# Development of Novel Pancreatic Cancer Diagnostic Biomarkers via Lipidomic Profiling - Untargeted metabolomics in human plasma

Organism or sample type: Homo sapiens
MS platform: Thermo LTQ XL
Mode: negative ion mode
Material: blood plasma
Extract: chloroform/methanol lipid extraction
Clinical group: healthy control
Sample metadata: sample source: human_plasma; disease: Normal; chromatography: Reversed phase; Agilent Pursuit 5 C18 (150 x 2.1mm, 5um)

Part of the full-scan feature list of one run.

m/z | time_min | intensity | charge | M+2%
711.6 | 13.02 | 3.7e4 | - | -
169.0 | 13.10 | 2.1e4 | - | -
139.0 | 13.20 | 2.9e4 | - | -
159.1 | 13.25 | 3.3e4 | - | -
187.1 | 13.54 | 5.7e4 | - | -
313.3 | 13.70 | 2.6e4 | - | -
187.1 | 13.90 | 5.7e4 | - | -
169.0 | 13.98 | 2.3e4 | - | -
170.9 | 14.12 | 2.3e4 | - | -
187.1 | 14.13 | 5.4e4 | - | -
187.1 | 14.27 | 5.5e4 | - | -
187.1 | 14.45 | 5.7e4 | - | -
213.0 | 14.45 | 3.2e4 | - | -
187.1 | 14.62 | 5.8e4 | - | -
201.1 | 14.62 | 5.4e4 | - | -
316.9 | 14.62 | 2.8e4 | - | -
313.3 | 14.63 | 2.9e4 | - | -
159.1 | 14.68 | 3.2e4 | - | -
285.2 | 14.71 | 3.9e4 | - | -
243.2 | 14.86 | 4.6e4 | - | -
316.9 | 15.10 | 2.5e4 | - | -
159.1 | 15.36 | 2.9e4 | - | -
316.9 | 15.37 | 2.7e4 | - | -
159.1 | 15.58 | 3.1e4 | - | -
159.1 | 15.77 | 2.7e4 | - | -
299.3 | 16.10 | 3.6e4 | - | -
313.3 | 16.10 | 2.8e4 | - | -
327.3 | 16.22 | 2.4e4 | - | -
159.1 | 16.32 | 3.1e4 | - | -
138.0 | 16.39 | 3.1e4 | - | -
159.1 | 16.49 | 3.0e4 | - | -
159.0 | 16.81 | 2.5e4 | - | -
187.1 | 16.86 | 4.3e4 | - | -
119.9 | 17.02 | 9.3e4 | - | -
139.0 | 17.02 | 4.5e4 | - | -
121.9 | 17.02 | 3.0e4 | - | -
147.0 | 17.18 | 1.6e5 | - | -
94.9 | 17.20 | 3.6e4 | - | -
243.2 | 17.20 | 2.9e4 | - | -
92.9 | 17.28 | 3.3e4 | - | -
187.1 | 17.31 | 3.7e4 | - | -
228.9 | 17.37 | 4.6e4 | - | -
238.9 | 17.40 | 1.5e5 | - | -
105.0 | 17.40 | 8.1e4 | - | -
316.9 | 17.41 | 1.2e5 | - | -
170.9 | 17.41 | 8.6e4 | - | -
306.9 | 17.41 | 8.5e4 | - | -
249.0 | 17.42 | 2.7e5 | - | -
310.9 | 17.45 | 9.7e4 | - | -
362.9 | 17.45 | 6.4e4 | - | -
295.0 | 17.46 | 1.1e5 | - | -
227.0 | 17.51 | 2.7e5 | - | -
216.9 | 17.51 | 1.4e5 | - | -
159.0 | 17.52 | 5.6e5 | - | -
91.0 | 17.52 | 2.2e5 | - | -
288.9 | 17.52 | 1.9e5 | - | -
148.9 | 17.52 | 1.9e5 | - | -
273.0 | 17.52 | 1.2e5 | - | -
304.9 | 17.52 | 1.1e5 | - | -
278.9 | 17.52 | 1.0e5 | - | -
161.0 | 17.52 | 8.3e4 | - | -
262.9 | 17.52 | 7.7e4 | - | -
150.9 | 17.52 | 7.3e4 | - | -
166.9 | 17.57 | 1.2e5 | - | -
191.9 | 17.57 | 8.0e4 | - | -
300.9 | 17.57 | 7.2e4 | - | -
91.0 | 17.64 | 2.3e5 | - | -
154.9 | 17.65 | 7.3e4 | - | -
94.9 | 17.82 | 9.9e4 | - | -
344.0 | 17.82 | 9.1e4 | - | -
92.9 | 17.82 | 8.4e4 | - | -
62.0 | 17.82 | 5.7e4 | - | -
91.0 | 17.86 | 9.1e5 | - | -
147.0 | 17.86 | 1.9e5 | - | -
119.9 | 17.86 | 1.7e5 | - | -
169.0 | 18.01 | 5.5e4 | - | -
62.0 | 18.03 | 5.0e4 | - | -
91.0 | 18.17 | 8.2e5 | - | -
169.0 | 18.24 | 5.5e4 | - | -
91.0 | 18.44 | 1.9e6 | - | -
316.9 | 18.44 | 8.6e4 | - | -
89.0 | 18.44 | 8.6e4 | - | -
91.0 | 18.62 | 7.3e5 | - | -
169.0 | 18.67 | 6.1e4 | - | -
89.0 | 18.74 | 7.1e4 | - | -
91.0 | 18.80 | 1.2e6 | - | -
166.9 | 18.84 | 4.9e4 | - | -
91.0 | 18.89 | 1.0e6 | - | -
89.0 | 18.94 | 6.9e4 | - | -
187.1 | 18.94 | 4.8e4 | - | -
89.0 | 19.02 | 6.7e4 | - | -
91.0 | 19.07 | 6.3e5 | - | -
91.0 | 19.30 | 6.0e5 | - | -
91.0 | 19.46 | 8.3e5 | - | -
187.1 | 19.52 | 5.0e4 | - | -
91.0 | 19.65 | 4.6e5 | - | -
91.0 | 19.72 | 8.0e5 | - | -
91.0 | 19.92 | 1.6e6 | - | -
